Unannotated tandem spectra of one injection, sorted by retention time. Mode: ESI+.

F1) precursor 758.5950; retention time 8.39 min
strong (>30%): 184.074
medium (5-30%): 185.076

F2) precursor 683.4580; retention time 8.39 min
strong (>30%): 184.073

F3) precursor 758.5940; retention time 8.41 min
strong (>30%): 184.074
medium (5-30%): 185.077

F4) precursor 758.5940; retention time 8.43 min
strong (>30%): 184.074
medium (5-30%): 185.077
weak (<5%): 719.334

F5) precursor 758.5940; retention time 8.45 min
strong (>30%): 184.074
medium (5-30%): 185.076
weak (<5%): 719.328

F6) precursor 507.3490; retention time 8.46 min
strong (>30%): 371.162 426.140 424.146 195.004 425.154
medium (5-30%): 313.272 489.259 372.162 385.112 428.141 415.221 427.139 469.333 269.040 383.112 469.297 444.154

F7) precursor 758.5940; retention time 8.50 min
strong (>30%): 184.074
medium (5-30%): 185.076
weak (<5%): 719.333

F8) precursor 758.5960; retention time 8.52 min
strong (>30%): 184.074
medium (5-30%): 185.076
weak (<5%): 719.337

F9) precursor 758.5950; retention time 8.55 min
strong (>30%): 184.074
medium (5-30%): 185.077
weak (<5%): 719.333

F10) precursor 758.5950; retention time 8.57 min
strong (>30%): 184.074
medium (5-30%): 185.077
weak (<5%): 371.161

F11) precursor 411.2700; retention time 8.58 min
strong (>30%): 371.162
medium (5-30%): 372.167 175.110 373.165
weak (<5%): 360.322

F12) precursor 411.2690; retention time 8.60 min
strong (>30%): 371.163
medium (5-30%): 372.163 373.162
weak (<5%): 372.179 133.088 109.101 171.102

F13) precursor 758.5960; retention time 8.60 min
strong (>30%): 184.074
medium (5-30%): 185.078

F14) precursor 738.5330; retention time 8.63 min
strong (>30%): 597.489 598.491
medium (5-30%): 599.494 371.165
weak (<5%): 601.516

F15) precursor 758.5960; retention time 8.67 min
strong (>30%): 184.074
medium (5-30%): 185.077

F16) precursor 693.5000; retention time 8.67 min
strong (>30%): 184.074 597.488 517.396 371.173
medium (5-30%): 599.507

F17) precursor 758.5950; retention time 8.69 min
strong (>30%): 184.074
medium (5-30%): 185.077

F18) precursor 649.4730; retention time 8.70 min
strong (>30%): 184.073 371.164 633.397 634.581 634.408 511.397

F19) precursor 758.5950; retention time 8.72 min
strong (>30%): 184.074
medium (5-30%): 185.076

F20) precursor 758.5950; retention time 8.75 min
strong (>30%): 184.074
medium (5-30%): 185.077

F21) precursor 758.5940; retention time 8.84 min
strong (>30%): 184.074
medium (5-30%): 185.077

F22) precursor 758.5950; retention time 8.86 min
strong (>30%): 184.074
medium (5-30%): 185.077

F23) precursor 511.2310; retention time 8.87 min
strong (>30%): 339.290
medium (5-30%): 371.162 340.294 391.155 495.384

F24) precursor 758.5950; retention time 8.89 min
strong (>30%): 184.074
medium (5-30%): 185.077

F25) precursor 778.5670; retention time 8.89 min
strong (>30%): 184.074
medium (5-30%): 185.076
weak (<5%): 721.477

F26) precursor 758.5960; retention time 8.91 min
strong (>30%): 184.074
medium (5-30%): 185.078

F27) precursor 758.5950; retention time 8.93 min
strong (>30%): 184.074
medium (5-30%): 185.077

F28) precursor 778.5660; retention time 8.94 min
strong (>30%): 184.074
weak (<5%): 185.076

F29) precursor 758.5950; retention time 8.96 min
strong (>30%): 184.074
medium (5-30%): 185.077

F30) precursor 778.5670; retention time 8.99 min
strong (>30%): 184.074
medium (5-30%): 185.076
weak (<5%): 721.484

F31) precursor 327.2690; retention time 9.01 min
strong (>30%): 127.113
medium (5-30%): 109.102 57.070 128.116
weak (<5%): 67.055 110.105

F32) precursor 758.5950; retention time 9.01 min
strong (>30%): 184.074
medium (5-30%): 185.077

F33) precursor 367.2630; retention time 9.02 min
strong (>30%): 268.263 324.329 201.147

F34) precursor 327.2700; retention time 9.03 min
strong (>30%): 127.113
medium (5-30%): 109.102 57.069 128.116
weak (<5%): 67.054

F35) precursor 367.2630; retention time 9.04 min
strong (>30%): 201.150 268.263 324.323
medium (5-30%): 223.129 329.251 167.104

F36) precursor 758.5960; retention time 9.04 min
strong (>30%): 184.074
medium (5-30%): 185.077

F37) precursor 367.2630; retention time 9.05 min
strong (>30%): 201.147 268.265 324.326 223.131
medium (5-30%): 325.325 231.115 135.123 285.297 129.060 350.307 329.244 197.058 282.289 171.207 240.198 327.082 89.057 157.860

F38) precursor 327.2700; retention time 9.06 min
strong (>30%): 127.112
medium (5-30%): 109.102 57.069 128.117 62.060
weak (<5%): 309.280 67.053

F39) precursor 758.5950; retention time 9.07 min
strong (>30%): 184.074
medium (5-30%): 185.077

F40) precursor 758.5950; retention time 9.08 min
strong (>30%): 184.074
medium (5-30%): 185.077

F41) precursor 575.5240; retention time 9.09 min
strong (>30%): 265.255 83.085 81.069 97.102 239.236 135.116 111.116 123.121 95.087 263.240
medium (5-30%): 109.101 247.242 69.071 85.101 133.088 89.061 125.133 107.086

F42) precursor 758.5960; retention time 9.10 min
strong (>30%): 184.074
medium (5-30%): 185.077

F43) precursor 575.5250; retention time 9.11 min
strong (>30%): 265.252 95.086 97.102 83.087 239.239 263.233 123.117 111.118 125.133
medium (5-30%): 109.097 109.106 69.071 85.102 313.272 264.242 151.144 137.135 266.251

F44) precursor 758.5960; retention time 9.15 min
strong (>30%): 184.074
medium (5-30%): 185.078

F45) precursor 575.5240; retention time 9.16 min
strong (>30%): 83.086 265.253 239.239 121.100 97.103 95.086 109.103 81.070 85.102
medium (5-30%): 111.117 415.325 69.071 135.119 71.086 123.116 263.236 266.258 240.240

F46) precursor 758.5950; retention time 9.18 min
strong (>30%): 184.074
medium (5-30%): 185.077

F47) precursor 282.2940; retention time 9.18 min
strong (>30%): 200.201
medium (5-30%): 201.204
weak (<5%): 242.239 123.116 111.123 242.254 95.088 240.229 121.100

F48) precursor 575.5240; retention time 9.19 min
strong (>30%): 97.102 83.086 95.086 265.254 111.118 263.240 123.115 89.061 109.101 125.135 69.070 121.102 137.132 415.320
medium (5-30%): 81.075 81.067 247.240 495.104

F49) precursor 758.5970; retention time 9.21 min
strong (>30%): 184.074
medium (5-30%): 185.077

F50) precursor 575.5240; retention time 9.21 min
strong (>30%): 265.255 97.101 81.069 111.119 239.235 83.086 95.083 123.115 266.255 121.102
medium (5-30%): 263.234 85.101 135.119 240.241 151.146 57.067 69.071 107.084

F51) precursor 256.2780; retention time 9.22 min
strong (>30%): 88.077 102.092 136.933 116.106 58.066
medium (5-30%): 240.267 81.071 248.913

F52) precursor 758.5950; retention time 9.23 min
strong (>30%): 184.074
medium (5-30%): 185.077

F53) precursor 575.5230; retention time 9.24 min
strong (>30%): 265.252 97.102 83.087 111.118 109.103 239.234 95.086 263.239 85.098 135.117 495.108 133.093
medium (5-30%): 81.069 266.263 69.071 137.133 123.117 125.131

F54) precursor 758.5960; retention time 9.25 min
strong (>30%): 184.074
medium (5-30%): 185.077

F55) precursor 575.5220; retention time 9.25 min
strong (>30%): 265.253 83.085 97.102 239.237 95.088 109.103 111.117 263.236
medium (5-30%): 135.119 495.111 71.085 81.070 125.131 137.137 123.118 69.071 149.132 163.150

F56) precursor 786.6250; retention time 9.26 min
strong (>30%): 184.074
medium (5-30%): 185.077

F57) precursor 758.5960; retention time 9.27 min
strong (>30%): 184.074
medium (5-30%): 185.077

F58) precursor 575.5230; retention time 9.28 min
strong (>30%): 239.239 265.252 95.087 83.087 123.117 111.121 109.101 121.101 135.118 97.101 71.085
medium (5-30%): 69.070 495.113 85.102 247.246 125.135 137.132 536.582

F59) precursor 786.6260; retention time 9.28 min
strong (>30%): 184.074
medium (5-30%): 185.077

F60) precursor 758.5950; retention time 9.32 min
strong (>30%): 184.074
medium (5-30%): 185.077

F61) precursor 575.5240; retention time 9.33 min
strong (>30%): 265.255 97.101 95.086 109.102 239.236 263.235 111.116 83.086 135.118 123.117 265.244 266.257
medium (5-30%): 121.103 149.131 69.071 495.106 284.890 107.087

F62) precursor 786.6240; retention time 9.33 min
strong (>30%): 184.074
medium (5-30%): 185.077
weak (<5%): 747.364

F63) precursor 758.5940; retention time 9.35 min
strong (>30%): 184.074
medium (5-30%): 185.076

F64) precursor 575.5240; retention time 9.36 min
strong (>30%): 95.088 265.252 239.238 97.102 109.100 81.071 495.115 83.085
medium (5-30%): 121.103 123.120 69.070 135.119 247.242 111.118 137.134 139.147 533.466 112.120

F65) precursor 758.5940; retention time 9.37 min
strong (>30%): 184.074
medium (5-30%): 185.078

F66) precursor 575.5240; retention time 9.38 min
strong (>30%): 97.102 265.252 83.086 95.088 135.116 239.235 81.072 109.100 111.117 123.117 69.070 495.115
medium (5-30%): 149.130 263.236 121.103 247.244 533.448 535.386

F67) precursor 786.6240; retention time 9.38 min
strong (>30%): 184.074
medium (5-30%): 185.077
weak (<5%): 747.369

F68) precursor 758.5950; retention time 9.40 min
strong (>30%): 184.074
medium (5-30%): 185.076

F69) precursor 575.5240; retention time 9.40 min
strong (>30%): 265.251 97.102 239.238 83.086 111.116 95.087 123.114 81.071 495.103 247.241 263.238 69.069 497.111
medium (5-30%): 121.102 71.087 125.130 330.208 135.110

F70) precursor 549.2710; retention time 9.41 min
strong (>30%): 521.259 369.207 522.255 475.217
medium (5-30%): 83.086 476.211 239.237

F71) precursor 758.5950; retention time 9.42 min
strong (>30%): 184.074
medium (5-30%): 185.076

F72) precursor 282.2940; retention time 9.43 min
strong (>30%): 247.242 265.251 97.102 83.086 135.117 111.118
medium (5-30%): 149.133 114.092 121.102 95.086 128.108 109.101 100.075 163.149 69.070 81.070 266.256 156.139

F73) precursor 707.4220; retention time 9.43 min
strong (>30%): 707.396
weak (<5%): 707.482 707.321

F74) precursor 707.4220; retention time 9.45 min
strong (>30%): 707.397
medium (5-30%): 707.482
weak (<5%): 706.507

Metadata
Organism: Camellia sinensis
Sample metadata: material: green tea
Title: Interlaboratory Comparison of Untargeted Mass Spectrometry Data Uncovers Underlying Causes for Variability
